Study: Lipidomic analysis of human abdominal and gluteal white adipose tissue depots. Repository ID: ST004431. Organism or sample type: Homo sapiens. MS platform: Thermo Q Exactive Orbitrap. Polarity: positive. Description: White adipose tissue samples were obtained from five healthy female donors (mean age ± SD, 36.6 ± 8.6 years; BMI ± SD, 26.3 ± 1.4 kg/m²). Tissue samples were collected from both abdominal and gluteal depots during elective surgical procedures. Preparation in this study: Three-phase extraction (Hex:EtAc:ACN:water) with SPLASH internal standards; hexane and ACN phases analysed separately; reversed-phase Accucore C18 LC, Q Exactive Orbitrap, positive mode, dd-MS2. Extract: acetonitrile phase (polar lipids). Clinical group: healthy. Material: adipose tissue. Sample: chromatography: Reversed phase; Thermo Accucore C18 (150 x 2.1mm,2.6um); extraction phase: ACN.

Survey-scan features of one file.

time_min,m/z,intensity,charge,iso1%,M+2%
9.13,340.9320,5.1e4,-,-,-
9.13,431.9183,5.0e4,-,-,-
9.17,433.3683,2.7e5,-,-,-
9.17,774.5290,1.9e5,-,-,-
9.17,624.8487,1.2e5,-,-,-
9.17,846.5249,7.6e4,-,-,-
9.17,513.4201,6.2e4,-,-,-
9.17,353.2689,6.0e4,-,-,-
9.17,337.2356,5.2e4,-,-,-
9.17,505.8923,4.6e4,-,-,-
9.21,924.2712,6.0e5,-,-,-
9.21,925.2724,5.6e5,1,85,45
9.21,459.3839,2.3e5,-,-,-
9.21,425.2158,1.8e5,-,-,-
9.21,756.4836,8.2e4,-,-,-
9.21,688.5263,7.1e4,-,-,-
9.26,858.5267,5.1e5,1,54,-
9.26,738.5084,4.0e5,1,45,-
9.26,880.5089,2.5e5,-,-,-
9.26,526.8651,8.6e4,-,-,-
9.26,385.1546,5.6e4,-,-,-
9.30,790.5389,1.1e5,-,-,-
9.30,427.3577,9.5e4,-,-,-
9.35,719.5711,4.7e5,1,38,-
9.35,740.5234,3.4e5,-,-,-
9.35,1024.6794,3.4e5,1,66,-
9.35,715.5761,2.9e5,1,39,-
9.35,794.5701,2.8e5,1,47,-
9.35,858.6011,2.6e5,1,61,-
9.35,714.5444,2.3e5,1,39,-
9.35,449.3611,9.1e4,-,-,-
9.35,774.4916,6.9e4,-,-,-
9.35,265.2168,6.8e4,-,-,-
9.39,771.5733,6.0e5,1,20,-
9.39,999.5172,5.3e5,1,56,-
9.39,751.4151,2.9e5,1,52,-
9.39,1067.5048,2.8e5,1,58,-
9.39,854.5703,2.5e5,1,67,-
9.39,266.1730,2.1e5,-,-,-
9.39,1016.5071,2.1e5,-,-,-
9.39,955.7582,2.0e5,-,-,-
9.39,341.3057,1.7e5,-,-,-
9.39,749.3989,1.6e5,-,-,-
9.39,989.4882,1.5e5,-,-,-
9.39,594.4869,1.1e5,-,-,-
9.39,314.1474,9.6e4,-,-,-
9.39,683.3676,8.0e4,-,-,-
9.39,261.0929,7.6e4,-,-,-
9.39,257.0997,7.5e4,-,-,-
9.39,285.2429,7.3e4,-,-,-
9.39,626.5370,6.9e4,-,-,-
9.39,263.2375,6.7e4,-,-,-
9.39,504.3899,5.7e4,-,-,-
9.39,298.2462,5.4e4,-,-,-
9.44,558.4735,4.7e5,1,36,-
9.44,640.5882,4.1e5,1,40,-
9.44,383.3159,3.0e5,-,-,-
9.44,714.5076,2.9e5,1,46,-
9.44,586.5050,1.0e5,-,-,-
9.44,494.3543,6.5e4,-,-,-
9.44,469.3936,6.3e4,-,-,-
9.44,257.1369,6.1e4,-,-,-
9.44,301.2934,6.0e4,-,-,-
9.48,415.3576,4.9e5,1,33,-
9.48,592.4580,4.8e5,-,-,-
9.48,806.4921,4.2e5,1,54,-
9.48,585.3562,3.1e5,-,-,-
9.48,577.5199,1.8e5,-,-,-
9.48,828.4742,1.7e5,-,-,-
9.48,674.4129,7.7e4,-,-,-
9.48,656.5839,7.3e4,-,-,-
9.48,682.5997,6.0e4,-,-,-
9.57,786.5427,5.0e5,1,50,-
9.57,878.4898,3.9e5,-,-,-
9.57,559.4343,3.5e5,-,-,-
9.57,880.5915,2.8e5,-,-,-
9.57,554.4792,2.2e5,-,-,-
9.57,717.5627,1.1e5,-,-,-
9.57,370.1291,6.5e4,-,-,-
9.57,289.2742,6.2e4,-,-,-
9.62,860.5418,3.8e5,-,-,-
9.62,776.5812,3.6e5,1,44,-
9.62,882.5248,1.7e5,-,-,-
9.62,670.4577,1.1e5,-,-,-
9.62,601.4432,7.8e4,-,-,-
9.62,505.8643,7.3e4,-,-,-
9.66,445.3681,2.9e5,-,-,-
9.66,308.2801,6.5e4,-,-,-
9.71,752.5588,4.9e5,-,-,-
9.71,269.2480,7.9e4,-,-,-
9.76,898.5546,5.9e5,1,49,-
9.76,846.5422,4.9e5,1,68,-
9.76,854.4895,3.1e5,1,51,-
9.76,786.5057,2.3e5,-,-,-
9.76,328.0819,1.2e5,-,-,-
9.76,340.3941,9.4e4,-,-,-
9.76,300.2175,7.2e4,-,-,-
9.80,889.5293,5.5e5,-,-,-
9.80,769.0538,5.3e5,-,-,-
9.80,778.0629,4.6e5,-,-,-
9.80,754.0584,4.2e5,-,-,-
9.80,739.5970,3.1e5,-,-,-
9.80,603.5355,3.1e5,-,-,-
9.80,828.6155,3.0e5,-,-,-
9.80,940.5276,3.0e5,-,-,-
9.80,817.5596,2.8e5,2,98,-
9.80,771.6187,2.3e5,-,-,-
9.80,888.5195,1.7e5,-,-,-
9.80,812.4934,1.5e5,-,-,-
9.80,1120.7562,9.3e4,-,-,-
9.80,304.1549,9.3e4,-,-,-
9.80,260.1576,9.1e4,-,-,-
9.85,510.4889,4.6e5,-,-,-
9.85,856.5819,3.4e5,1,67,-
9.85,845.5063,3.0e5,-,-,-
9.85,727.0373,2.8e5,-,-,-
9.85,1144.8404,1.3e5,-,-,-
9.85,775.5475,1.1e5,-,-,-
9.85,421.3364,9.5e4,-,-,-
9.89,906.6061,4.6e5,-,-,-
9.89,385.3469,3.9e5,-,-,-
9.89,532.4708,3.8e5,-,-,-
9.89,929.5186,2.2e5,-,-,-
9.93,518.4935,3.5e5,-,-,-
9.93,505.3903,9.9e4,-,-,-
9.98,806.0618,4.7e5,1,71,-
9.98,891.5429,3.7e5,-,-,-
9.98,785.5128,3.4e5,-,-,-
9.98,755.5775,2.9e5,-,-,-
9.98,526.3623,1.3e5,-,-,-
9.98,454.2925,1.2e5,-,-,-
10.03,768.0473,4.9e5,-,-,-
10.03,900.5051,4.7e5,-,-,-
10.03,823.5432,4.5e5,1,44,-
10.03,815.0414,3.6e5,-,-,-
10.03,758.4384,3.4e5,-,-,-
10.03,742.0631,3.0e5,-,-,-
10.03,758.7238,2.8e5,-,-,-
10.03,819.5632,2.5e5,-,-,-
10.03,881.5008,2.4e5,-,-,-
10.03,661.5288,2.3e5,-,-,-
10.03,933.5159,1.9e5,-,-,-
10.03,336.3110,1.4e5,-,-,-
10.03,439.3824,9.3e4,-,-,-
10.03,268.1990,8.7e4,-,-,-
10.07,1172.3401,4.7e5,2,135,-
10.07,864.5161,4.6e5,-,-,-
10.07,878.5215,4.0e5,-,-,-
10.07,984.5136,4.0e5,1,50,-
10.07,522.5983,4.0e5,1,41,-
10.07,757.0547,3.4e5,-,-,-
10.07,852.0197,2.4e5,-,-,-
10.07,1052.5007,2.0e5,-,-,-
10.07,906.4978,1.7e5,-,-,-
10.07,875.6463,1.6e5,-,-,-
10.07,974.4838,1.4e5,-,-,-
10.07,656.5844,1.1e5,-,-,-
10.07,518.4326,1.1e5,-,-,-
10.07,364.3424,1.0e5,-,-,-
10.07,371.3270,9.9e4,-,-,-
10.07,420.3194,9.7e4,-,-,-
10.07,628.4989,8.2e4,-,-,-
10.07,401.2174,8.0e4,-,-,-
10.11,784.4867,5.5e5,1,45,-
10.11,758.7871,2.5e5,-,-,-
10.11,922.4797,1.5e5,-,-,-
10.11,842.5236,1.4e5,-,-,-
10.11,339.2893,1.3e5,-,-,-
10.11,313.2377,1.0e5,-,-,-
10.16,999.2915,5.0e5,1,75,-
10.16,776.5432,4.8e5,1,60,-
10.16,267.1722,9.5e4,-,-,-
10.20,998.2886,4.8e5,-,-,-
10.20,700.5746,3.3e5,-,-,-
10.20,593.4423,1.7e5,-,-,-
10.20,756.5912,1.5e5,-,-,-
10.20,299.1104,1.2e5,-,-,-
10.20,363.2929,1.2e5,-,-,-
10.20,615.9575,1.1e5,-,-,-
10.20,460.3642,8.5e4,-,-,-
10.25,519.4393,2.0e5,-,-,-
10.25,294.9391,1.4e5,-,-,-
10.25,415.2730,1.1e5,-,-,-
10.25,285.2063,1.1e5,-,-,-
10.25,255.2321,8.8e4,-,-,-
10.29,730.5737,2.9e5,-,-,-
10.29,906.6081,2.7e5,-,-,-
10.29,786.5035,2.4e5,-,-,-
10.29,537.3561,1.1e5,-,-,-
10.29,351.0996,1.1e5,-,-,-
10.34,770.5117,5.6e5,1,43,-
10.34,760.4878,3.4e5,-,-,-
10.34,792.4933,1.9e5,-,-,-
10.34,430.2441,1.4e5,-,-,-
10.34,892.5458,1.3e5,-,-,-
10.34,275.2584,1.0e5,-,-,-
10.34,459.3026,9.0e4,-,-,-
10.34,265.1800,8.5e4,-,-,-
10.34,448.3507,8.4e4,-,-,-
10.34,497.4570,8.1e4,-,-,-
10.34,437.8757,7.8e4,-,-,-
10.38,860.5718,5.7e5,1,44,-
10.38,911.5705,4.6e5,1,32,-
10.38,767.0816,2.7e5,-,-,-
10.38,531.4870,2.5e5,-,-,-
10.38,882.5590,2.2e5,-,-,-
10.38,895.5462,1.4e5,-,-,-
10.38,281.2480,1.3e5,-,-,-
10.38,924.5296,1.2e5,-,-,-
10.38,252.1891,1.1e5,-,-,-
10.43,776.0981,5.5e5,-,-,-
10.43,782.0777,4.1e5,1,62,-
10.43,804.5261,3.5e5,-,-,-
10.43,751.6027,2.4e5,-,-,-
10.43,798.0646,2.3e5,-,-,-
10.43,835.5536,1.3e5,-,-,-
10.43,785.6482,1.2e5,-,-,-
10.43,342.3733,8.5e4,-,-,-
10.43,340.3940,8.4e4,-,-,-
10.43,312.2535,8.3e4,-,-,-
10.47,862.5561,5.5e5,1,54,-
10.47,766.6328,3.5e5,-,-,-
10.47,802.5586,2.8e5,-,-,-
10.47,834.5543,1.3e5,-,-,-
10.47,615.4885,7.7e4,-,-,-
10.52,882.6058,5.8e5,-,-,-
10.52,369.3518,4.4e5,-,-,-
10.52,818.5677,4.0e5,1,61,-
10.52,822.5991,2.6e5,1,54,-
10.52,566.8889,1.8e5,-,-,-
10.52,682.3655,1.4e5,-,-,-
10.52,425.2150,1.3e5,-,-,-
10.52,469.3294,1.3e5,-,-,-
10.52,531.4424,1.2e5,-,-,-
10.52,414.1833,8.4e4,-,-,-
10.52,422.3269,8.3e4,-,-,-
10.56,521.3819,5.4e5,1,32,-
10.56,518.4574,5.4e5,1,46,-
10.56,473.3995,4.4e5,1,37,-
10.56,736.5293,3.2e5,-,-,-
10.56,524.5046,3.0e5,-,-,-
10.56,546.4868,2.9e5,-,-,-
10.56,300.8956,2.2e5,-,-,-
10.56,659.2884,1.9e5,-,-,-
10.56,358.2014,1.8e5,-,-,-
10.56,447.9044,1.5e5,-,-,-
10.56,379.9170,1.4e5,-,-,-
10.56,352.2462,1.4e5,-,-,-
10.56,294.2407,1.2e5,-,-,-
10.56,314.1470,1.1e5,-,-,-
10.56,425.1350,1.1e5,-,-,-
10.56,273.2622,1.1e5,-,-,-
10.56,511.3557,1.1e5,-,-,-
10.56,464.3742,1.0e5,-,-,-
10.56,850.7870,1.0e5,-,-,-
10.56,436.8710,8.8e4,-,-,-
10.56,612.5574,7.4e4,-,-,-
10.60,739.5745,5.2e5,-,-,-
10.60,780.6316,5.1e5,1,56,-
10.60,493.3510,2.2e5,-,-,-
10.60,571.4299,1.9e5,-,-,-
10.60,488.8730,1.6e5,-,-,-
10.60,368.8831,1.3e5,-,-,-
10.60,615.4559,1.2e5,-,-,-
10.60,634.8776,1.2e5,-,-,-
10.60,553.3906,1.1e5,-,-,-
10.60,537.3565,9.4e4,-,-,-
10.60,270.9779,7.0e4,-,-,-
10.65,266.1729,1.7e5,-,-,-
10.65,642.5316,1.3e5,-,-,-
10.65,884.5746,1.2e5,-,-,-
10.69,561.4500,5.7e5,1,34,-
10.69,858.5591,3.8e5,1,49,-
10.69,742.6305,3.4e5,-,-,-
10.69,714.5389,2.3e5,-,-,-
10.69,556.4950,1.5e5,-,-,-
10.69,930.4816,1.3e5,-,-,-
10.69,511.4728,1.3e5,-,-,-
10.69,571.4613,1.0e5,-,-,-
10.74,740.5552,5.2e5,1,70,-
10.74,593.4190,5.0e5,-,-,-
10.74,600.5209,4.9e5,1,48,-
10.74,535.4338,2.5e5,-,-,-
10.74,862.4932,2.1e5,-,-,-
10.74,762.5442,2.0e5,1,72,-
10.74,704.5212,1.6e5,-,-,-
10.74,853.4670,1.6e5,-,-,-
10.74,576.4969,1.5e5,-,-,-
10.74,383.3162,1.5e5,-,-,-
10.74,770.0740,1.4e5,-,-,-
10.74,273.1852,1.0e5,-,-,-
10.74,460.3638,9.3e4,-,-,-
10.78,731.4933,5.5e5,1,60,-
10.78,836.4799,5.2e5,1,37,-
10.78,668.6197,4.6e5,-,-,-
10.78,753.4240,3.3e5,-,-,-
10.78,900.5320,2.4e5,-,-,-
10.78,904.4668,2.4e5,-,-,-
10.78,897.6257,2.2e5,-,-,-
10.78,583.5118,2.1e5,-,-,-
10.78,866.4608,1.4e5,-,-,-
10.78,293.1965,1.4e5,-,-,-
10.78,638.6107,1.3e5,-,-,-
10.78,343.1316,1.1e5,-,-,-
10.78,659.4828,1.1e5,-,-,-
10.78,432.2813,9.7e4,-,-,-
10.78,377.3264,9.0e4,-,-,-
10.83,856.5065,5.3e5,1,54,-
10.83,856.5844,5.1e5,1,67,-
10.83,802.5737,3.9e5,1,69,-
10.83,365.2778,2.8e5,-,-,-
10.83,924.4955,2.3e5,-,-,-
10.83,1045.6538,1.7e5,-,-,-
10.83,1075.7124,1.6e5,1,99,-
10.83,358.3683,1.2e5,-,-,-
10.83,530.4060,1.0e5,-,-,-
10.83,269.2477,9.8e4,-,-,-
10.83,304.1545,8.9e4,-,-,-
10.87,309.2059,1.1e5,-,-,-
10.92,547.4726,2.2e5,-,-,-
10.92,352.8979,1.5e5,-,-,-
10.92,379.9170,1.3e5,-,-,-
10.92,294.9392,1.3e5,-,-,-
10.92,674.4115,1.2e5,-,-,-
10.92,368.8833,1.2e5,-,-,-
10.96,587.4657,5.7e5,1,42,-
10.96,533.4555,2.3e5,-,-,-
10.96,352.2465,1.1e5,-,-,-
10.96,252.1891,1.0e5,-,-,-
11.01,770.5115,4.8e5,1,43,-
11.01,582.5108,3.3e5,-,-,-
11.01,613.4813,2.9e5,-,-,-
11.01,608.5259,2.8e5,-,-,-
11.01,358.2014,1.6e5,-,-,-
11.01,415.2730,9.7e4,-,-,-
11.01,267.1722,9.6e4,-,-,-
11.05,812.4797,4.4e5,1,45,-
11.05,834.5603,3.2e5,-,-,-
11.05,880.4671,2.6e5,-,-,-
11.05,528.4997,1.1e5,-,-,-
11.10,778.5720,6.1e5,-,-,-
11.10,786.5253,5.3e5,-,-,-
11.10,787.0702,4.1e5,-,-,-
11.10,730.5397,2.7e5,1,56,-
11.10,826.5588,2.4e5,-,-,-
11.10,439.3829,1.4e5,-,-,-
11.10,371.3274,9.7e4,-,-,-
11.14,1162.3561,5.7e5,2,132,-
11.14,550.2180,3.9e5,1,45,-
11.14,1175.8665,3.1e5,-,-,-
11.14,774.5646,2.9e5,2,85,-
11.14,760.4338,2.7e5,-,-,-
11.14,883.5182,2.2e5,-,-,-
11.14,829.5672,1.8e5,-,-,-
11.14,862.6313,1.4e5,-,-,-
11.18,880.5368,4.0e5,-,-,-
11.18,773.0785,3.8e5,-,-,-
11.18,634.5416,3.6e5,-,-,-
11.18,885.0479,2.7e5,-,-,-
11.18,902.5200,2.5e5,-,-,-
11.18,782.0606,2.3e5,-,-,-
11.18,615.4571,2.2e5,-,-,-
11.18,791.0553,2.0e5,-,-,-
11.18,719.6087,1.7e5,-,-,-
11.18,804.0589,1.6e5,-,-,-
11.18,598.5057,1.4e5,-,-,-
11.18,483.3418,1.3e5,-,-,-
11.23,848.5582,5.9e5,1,58,-
11.23,783.6360,5.7e5,1,46,-
11.23,760.6994,4.5e5,-,-,-
11.23,986.5285,4.3e5,1,38,-
11.23,820.5823,4.1e5,2,76,-
11.23,760.7192,3.2e5,-,-,-
11.23,908.5144,2.3e5,-,-,-
11.23,639.4971,2.0e5,-,-,-
11.23,968.5580,2.0e5,-,-,-
11.23,935.5291,1.8e5,-,-,-
11.23,376.3065,1.5e5,-,-,-
11.23,593.9445,1.1e5,-,-,-
11.23,1003.5203,8.7e4,-,-,-
11.27,858.5996,4.6e5,1,52,-
11.27,795.0695,4.1e5,-,-,-
11.27,704.5564,3.4e5,-,-,-
11.27,892.5279,3.1e5,-,-,-
11.27,917.5621,2.5e5,-,-,-
11.27,735.5061,2.4e5,-,-,-
11.27,805.6209,1.9e5,-,-,-
11.27,707.5417,1.6e5,-,-,-
11.27,1054.5200,1.4e5,-,-,-
11.27,328.0816,1.2e5,-,-,-
11.27,469.3934,1.1e5,-,-,-
11.27,255.2321,1.0e5,-,-,-
11.27,288.2539,9.3e4,-,-,-
11.32,313.3663,1.4e5,-,-,-
11.36,749.5306,5.1e5,-,-,-
11.36,821.5804,4.1e5,-,-,-
11.36,768.0798,3.2e5,-,-,-
11.36,581.5632,1.7e5,-,-,-
11.36,729.5578,1.6e5,-,-,-
11.36,576.4763,1.5e5,-,-,-
